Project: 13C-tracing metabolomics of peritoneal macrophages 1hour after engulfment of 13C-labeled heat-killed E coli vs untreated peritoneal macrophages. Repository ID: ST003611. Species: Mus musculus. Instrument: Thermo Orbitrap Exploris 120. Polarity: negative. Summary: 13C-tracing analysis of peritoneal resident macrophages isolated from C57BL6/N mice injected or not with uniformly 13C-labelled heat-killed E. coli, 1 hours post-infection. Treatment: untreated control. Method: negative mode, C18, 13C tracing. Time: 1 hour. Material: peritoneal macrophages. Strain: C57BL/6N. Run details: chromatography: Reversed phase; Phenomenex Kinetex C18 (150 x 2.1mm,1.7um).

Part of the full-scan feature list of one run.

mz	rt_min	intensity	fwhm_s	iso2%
189.077	2.48	1.2e5	2	-
325.167	2.49	1.5e5	2	-
125.061	2.49	1.3e5	3	-
757.503	2.49	5.3e5	11	-
371.317	2.50	4.3e5	2	-
413.327	2.50	3.1e5	3	-
612.386	2.50	2.8e5	1	-
710.476	2.50	1.9e5	2	-
466.310	2.50	1.7e5	6	-
337.206	2.50	1.7e5	3	-
702.516	2.50	1.6e5	2	-
681.480	2.50	1.3e5	2	-
134.047	2.50	1.3e5	3	-
341.270	2.50	3.9e5	3	-
301.217	2.50	3.7e5	1	-
871.535	2.50	3.5e5	2	-
75.009	2.50	2.4e5	18	-
227.015	2.50	2.0e5	1	-
389.346	2.50	1.9e5	4	-
512.291	2.50	1.3e5	3	-
203.056	2.50	1.2e5	5	-
739.512	2.50	6.1e5	7	-
223.028	2.50	4.1e5	1	-
633.459	2.50	2.1e5	7	-
79.957	2.50	1.5e5	2	-
736.492	2.50	1.2e5	4	-
285.098	2.50	1.2e5	2	-
157.051	2.51	8.3e5	54	-
389.285	2.51	4.1e5	4	-
165.041	2.51	2.6e5	1	-
451.325	2.51	2.3e5	21	-
822.537	2.51	2.2e5	2	-
743.543	2.51	1.5e5	5	-
443.260	2.51	1.4e5	4	-
229.144	2.51	1.3e5	2	-
111.045	2.51	1.2e5	3	-
397.333	2.51	2.8e5	2	-
538.377	2.51	1.8e5	15	-
431.320	2.51	1.7e5	3	-
331.176	2.51	1.2e5	3	-
427.183	2.51	1.2e5	1	-
383.317	2.52	8.4e5	2	-
564.345	2.52	5.9e5	1	-
405.286	2.52	1.6e5	4	-
115.076	2.52	1.2e5	3	-
473.367	2.52	1.8e5	14	-
331.140	2.52	1.6e5	11	-
72.993	2.52	1.4e5	2	-
347.262	2.52	1.1e5	3	-
395.317	2.52	1.0e5	2	-
173.118	2.52	9.7e4	1	-
97.066	2.53	7.6e5	49	-
454.274	2.53	1.5e5	2	-
241.145	2.53	1.3e5	4	-
160.070	2.53	1.3e5	3	-
373.187	2.53	1.0e5	2	-
137.987	2.53	9.5e4	3	-
720.498	2.53	7.8e5	16	-
241.072	2.53	3.4e5	5	-
366.217	2.53	2.6e5	3	-
690.499	2.53	2.1e5	15	-
669.586	2.53	2.1e5	1	-
529.466	2.53	1.4e5	4	-
200.986	2.53	1.3e5	2	-
390.294	2.53	1.2e5	2	-
731.487	2.54	5.8e5	12	-
255.088	2.54	3.6e5	13	-
765.507	2.54	3.0e5	5	-
614.563	2.54	2.4e5	21	-
752.559	2.54	1.5e5	4	-
203.092	2.54	1.4e5	11	-
239.092	2.54	1.2e5	4	-
215.129	2.54	1.1e5	3	-
236.100	2.54	9.6e4	2	-
756.518	2.54	5.6e5	2	-
393.296	2.54	1.6e5	10	-
747.565	2.54	1.4e5	2	-
842.981	2.54	1.3e5	3	-
175.061	2.54	1.3e5	2	-
199.134	2.54	1.2e5	3	-
389.288	2.55	3.3e5	2	-
285.244	2.55	2.9e5	3	-
389.254	2.55	1.8e5	4	-
79.957	2.55	1.3e5	2	-
215.165	2.55	1.2e5	3	-
299.223	2.55	1.2e5	2	-
187.098	2.55	5.3e5	4	-
341.306	2.55	1.6e5	4	-
289.130	2.55	1.1e5	4	-
315.181	2.55	1.8e5	3	-
729.508	2.56	3.8e5	6	-
277.217	2.56	1.9e5	3	-
746.561	2.56	1.9e5	3	-
547.422	2.56	1.7e5	11	-
791.522	2.57	3.3e5	10	-
173.082	2.57	2.6e5	14	-
313.275	2.57	2.0e5	2	-
229.072	2.57	2.0e5	6	-
389.340	2.57	1.5e5	2	-
261.985	2.57	1.5e5	4	-
229.145	2.57	1.4e5	7	-
343.212	2.57	1.3e5	2	-
225.186	2.57	1.2e5	1	-
786.508	2.57	8.8e5	2	-
909.550	2.57	7.2e5	2	-
355.286	2.57	2.2e5	2	-
681.480	2.57	1.7e5	1	-
868.607	2.57	1.5e5	6	-
445.372	2.57	1.0e5	2	-
285.098	2.57	9.7e4	2	-
769.503	2.58	6.4e5	2	-
715.511	2.58	5.4e5	12	-
733.503	2.58	4.0e5	9	-
716.496	2.58	3.7e5	7	-
783.518	2.58	2.6e5	13	-
445.336	2.58	2.6e5	16	-
283.228	2.58	2.4e5	2	-
774.528	2.58	2.1e5	3	-
716.524	2.58	1.5e5	4	-
242.176	2.58	1.4e5	6	-
390.294	2.58	1.4e5	4	-
769.559	2.58	1.1e5	3	-
657.529	2.58	5.8e5	1	35
489.362	2.58	2.3e5	15	-
569.497	2.58	2.0e5	2	-
726.508	2.58	1.9e5	6	-
795.518	2.58	1.9e5	3	-
311.259	2.58	1.1e5	2	-
239.202	2.59	5.2e5	2	-
317.161	2.59	1.7e5	5	-
797.533	2.59	1.7e5	2	-
243.160	2.59	1.4e5	2	-
171.066	2.59	2.8e5	9	-
443.259	2.59	1.2e5	2	-
299.187	2.59	1.1e5	4	-
299.259	2.60	5.1e5	2	-
727.548	2.60	2.8e5	12	-
213.113	2.60	1.2e5	2	-
542.301	2.60	1.2e5	2	-
357.192	2.60	1.1e5	4	-
227.129	2.60	2.0e5	10	-
389.278	2.60	1.5e5	2	-
79.957	2.60	1.2e5	2	-
769.537	2.60	1.0e5	2	-
299.149	2.61	3.8e5	16	-
128.035	2.61	3.0e5	24	-
747.565	2.61	1.4e5	2	-
847.626	2.61	1.4e5	5	-
115.004	2.61	1.4e5	13	-
145.087	2.61	1.2e5	4	-
239.092	2.61	1.1e5	3	-
121.030	2.61	3.6e5	44	-
451.291	2.61	1.5e5	2	-
128.010	2.61	1.4e5	3	-
203.056	2.61	1.3e5	2	-
820.563	2.61	1.3e5	3	-
847.534	2.61	1.2e5	2	-
701.532	2.62	9.1e5	26	-
698.513	2.62	5.9e5	40	-
613.560	2.62	4.6e5	19	-
327.191	2.62	2.6e5	22	-
784.516	2.62	2.4e5	5	-
809.534	2.62	2.2e5	5	-
174.049	2.62	1.4e5	8	-
185.046	2.62	1.4e5	2	-
641.572	2.62	1.4e5	4	-
372.294	2.62	1.3e5	5	-
285.134	2.62	1.3e5	4	-
185.075	2.62	1.2e5	5	-
189.040	2.62	1.1e5	6	-
403.325	2.62	1.0e5	2	-
751.632	2.62	1.0e5	2	-
757.539	2.62	1.0e5	2	-
331.176	2.62	9.7e4	2	-
715.492	2.62	9.3e5	9	-
765.527	2.62	4.3e5	7	-
821.566	2.62	2.9e5	3	-
409.332	2.62	2.7e5	1	-
367.270	2.62	2.6e5	14	-
287.114	2.62	2.4e5	16	-
753.639	2.62	2.4e5	9	-
603.448	2.62	1.7e5	4	-
114.020	2.62	1.7e5	2	-
611.329	2.62	1.5e5	6	-
501.362	2.62	1.5e5	5	-
513.355	2.62	1.5e5	11	-
397.333	2.62	1.4e5	4	-
681.480	2.62	1.4e5	3	-
65.014	2.62	1.3e5	2	-
87.617	2.62	1.2e5	5	-
185.155	2.62	1.2e5	7	-
72.993	2.62	1.1e5	5	-
726.545	2.63	6.4e5	26	-
672.498	2.63	5.0e5	24	-
143.035	2.63	2.3e5	17	-
512.290	2.63	1.9e5	5	-
487.346	2.63	1.9e5	12	-
633.459	2.63	1.6e5	7	-
466.311	2.63	1.5e5	2	-
700.500	2.63	1.5e5	12	-
173.118	2.63	1.5e5	5	-
728.524	2.63	1.4e5	2	-
781.502	2.63	1.3e5	3	-
98.025	2.63	1.3e5	9	-
301.166	2.63	1.1e5	3	-
558.501	2.63	4.3e5	2	-
353.306	2.63	3.7e5	2	-
729.563	2.63	2.0e5	11	-
249.078	2.63	1.7e5	8	-
725.616	2.63	1.5e5	4	-
648.470	2.63	1.5e5	9	-
289.129	2.63	1.2e5	1	-
125.061	2.64	1.3e5	2	-
187.134	2.64	1.2e5	4	-
393.312	2.64	1.3e5	2	-
98.395	2.64	7.2e5	1	-
459.351	2.64	5.6e5	16	-
737.535	2.64	2.1e5	24	-
313.165	2.65	8.1e5	42	-
88.004	2.65	7.2e5	30	-
673.481	2.65	5.6e5	31	-
768.528	2.65	1.8e5	7	-
79.957	2.65	1.6e5	2	-
160.070	2.65	1.2e5	4	-
152.002	2.65	1.1e5	1	-
883.533	2.65	1.1e5	2	-
347.262	2.65	1.1e5	3	-
207.012	2.66	4.3e5	42	-
85.949	2.66	4.1e5	2	-
719.487	2.66	3.5e5	3	-
353.216	2.66	2.4e5	3	-
309.153	2.66	2.3e5	5	-
790.511	2.66	2.1e5	4	-
585.363	2.66	1.5e5	1	-
86.060	2.66	1.5e5	1	-
200.986	2.66	1.2e5	5	-
98.618	2.66	3.2e5	2	-
779.554	2.66	2.4e5	2	-
808.518	2.66	1.9e5	8	-
135.042	2.66	1.3e5	6	-
79.957	2.66	1.3e5	2	-
397.226	2.66	1.1e5	3	-
212.979	2.66	9.8e4	4	-
769.537	2.66	9.3e4	2	-
741.508	2.67	7.5e5	9	-
758.579	2.67	6.7e5	6	-
309.174	2.67	3.7e5	32	-
645.450	2.67	3.4e5	10	-
767.522	2.67	3.0e5	7	-
619.434	2.67	2.6e5	9	-
185.028	2.67	2.5e5	13	-
279.164	2.67	2.2e5	10	-
221.390	2.67	1.9e5	2	-
671.466	2.67	1.9e5	16	-
367.231	2.67	1.6e5	4	-
337.185	2.67	1.6e5	21	-
305.216	2.67	1.5e5	6	-
261.985	2.67	1.4e5	5	-
760.585	2.67	1.1e5	3	-
341.179	2.67	1.0e5	2	-
275.114	2.67	9.8e4	2	-
266.147	2.67	8.3e4	4	-
789.508	2.67	5.3e5	3	-
647.466	2.67	3.9e5	3	-
701.513	2.67	3.7e5	10	-
674.485	2.67	3.3e5	4	-
785.534	2.67	2.3e5	4	-
478.294	2.67	1.6e5	5	-
736.492	2.67	1.0e5	2	-
845.675	2.67	9.0e4	2	-
299.259	2.68	5.0e5	2	-
323.190	2.68	4.3e5	2	-
699.497	2.68	4.2e5	11	-
309.205	2.68	2.0e5	1	-
635.475	2.68	1.9e5	1	-
337.234	2.68	1.7e5	8	-
213.113	2.68	1.6e5	4	-
763.540	2.68	1.5e5	4	-
721.482	2.68	1.4e5	5	-
746.561	2.68	1.3e5	3	-
299.114	2.68	1.1e5	2	-
509.261	2.68	1.1e5	3	-
788.523	2.68	6.8e5	3	-
633.529	2.68	6.1e5	2	-
811.532	2.68	5.4e5	24	-
341.196	2.68	4.6e5	48	-
734.534	2.68	3.8e5	5	71
759.582	2.68	3.3e5	5	-
341.206	2.68	2.5e5	4	-
529.466	2.68	2.4e5	2	-
314.168	2.68	1.9e5	5	-
723.498	2.68	1.7e5	6	-
328.184	2.68	1.6e5	22	-
408.269	2.68	1.6e5	1	-
343.995	2.68	1.4e5	5	-
189.041	2.68	1.2e5	2	-
716.518	2.68	2.5e5	11	-
341.270	2.68	1.7e5	5	-
847.625	2.68	1.6e5	8	-
761.557	2.68	1.6e5	6	-
329.161	2.68	1.5e5	7	-
419.152	2.68	1.4e5	4	-
512.290	2.68	1.4e5	6	-
255.124	2.68	1.2e5	4	-
794.569	2.68	1.0e5	1	-
791.542	2.69	1.5e5	6	-
294.183	2.69	1.3e5	4	-
79.957	2.69	1.3e5	4	-
845.555	2.69	5.2e5	3	-
178.067	2.69	1.9e5	4	-
72.993	2.69	1.2e5	2	-
134.047	2.69	1.1e5	6	-
911.566	2.70	5.2e5	5	-
159.030	2.70	1.3e5	4	-
114.020	2.70	1.3e5	6	-
83.050	2.70	1.3e5	8	-
820.543	2.70	1.3e5	2	-
403.325	2.70	1.1e5	5	-
389.287	2.70	3.7e5	1	-
501.362	2.70	1.6e5	10	-
65.014	2.70	1.3e5	2	-
686.476	2.70	1.3e5	3	-
261.098	2.70	1.2e5	3	-
389.283	2.71	1.8e5	2	-
443.260	2.71	1.6e5	3	-
365.280	2.71	1.1e5	1	-
799.550	2.71	4.9e5	2	-
792.554	2.71	2.3e5	32	-
487.346	2.71	1.8e5	9	-
450.297	2.71	1.5e5	11	-
203.092	2.71	1.3e5	2	-
241.145	2.71	9.7e4	5	-
113.024	2.71	8.4e4	2	-
745.503	2.72	8.3e5	3	-
585.529	2.72	7.7e5	4	-
249.078	2.72	1.9e5	6	-
389.340	2.72	1.7e5	12	-
185.075	2.72	1.5e5	3	-
397.333	2.72	1.3e5	2	-
283.138	2.72	1.3e5	9	-
782.499	2.72	1.1e5	4	-
571.326	2.72	1.0e5	2	-
202.076	2.72	9.8e4	5	-
771.518	2.72	5.7e5	3	-
393.313	2.72	1.6e5	10	-
173.118	2.72	1.4e5	7	-
501.435	2.72	1.3e5	4	-
778.560	2.72	1.2e5	2	-
677.448	2.72	1.2e5	2	-
473.367	2.73	1.6e5	21	-
315.181	2.73	1.5e5	4	-
687.579	2.73	1.4e5	2	-
299.114	2.73	1.4e5	2	-
321.211	2.73	1.4e5	7	-
269.103	2.73	1.4e5	3	-
98.025	2.73	1.3e5	7	-
369.301	2.73	2.4e5	2	-
408.269	2.73	1.8e5	3	-
337.234	2.73	1.2e5	14	-
447.315	2.73	1.0e5	3	-
211.134	2.73	9.9e4	2	-
297.244	2.73	7.2e5	2	-
758.534	2.73	5.0e5	11	-
126.936	2.73	2.1e5	23	-
729.564	2.73	1.8e5	15	-
389.274	2.73	1.4e5	5	-
466.310	2.73	1.4e5	2	-
366.222	2.73	1.4e5	4	-
113.989	2.73	1.4e5	5	-
185.046	2.73	1.3e5	3	-
174.049	2.73	1.3e5	5	-
306.201	2.73	1.1e5	2	-
87.617	2.73	1.0e5	3	-
809.517	2.74	2.0e5	1	-
132.900	2.74	1.4e5	5	-
469.293	2.74	1.4e5	2	-
140.986	2.74	9.3e4	2	-
793.558	2.74	8.9e4	2	-
389.286	2.74	2.8e5	5	-
842.980	2.74	1.3e5	3	-
82.946	2.74	1.1e5	3	-
481.331	2.74	1.1e5	2	-
137.987	2.74	1.0e5	4	-
543.445	2.74	9.9e4	2	-
194.049	2.75	1.6e5	8	-
612.386	2.75	1.6e5	21	-
793.536	2.75	1.5e5	14	-
315.145	2.75	1.4e5	14	-
287.150	2.75	1.4e5	4	-
275.114	2.75	9.5e4	2	-
506.289	2.75	3.0e5	4	-
736.492	2.75	1.4e5	2	-
155.071	2.75	1.4e5	21	-
95.952	2.75	1.2e5	6	-
791.564	2.75	1.1e5	2	-
700.500	2.75	1.0e5	3	-
183.066	2.75	9.3e4	4	-
129.056	2.76	9.4e5	11	-
83.025	2.76	5.6e5	2	-
460.355	2.76	1.6e5	12	-
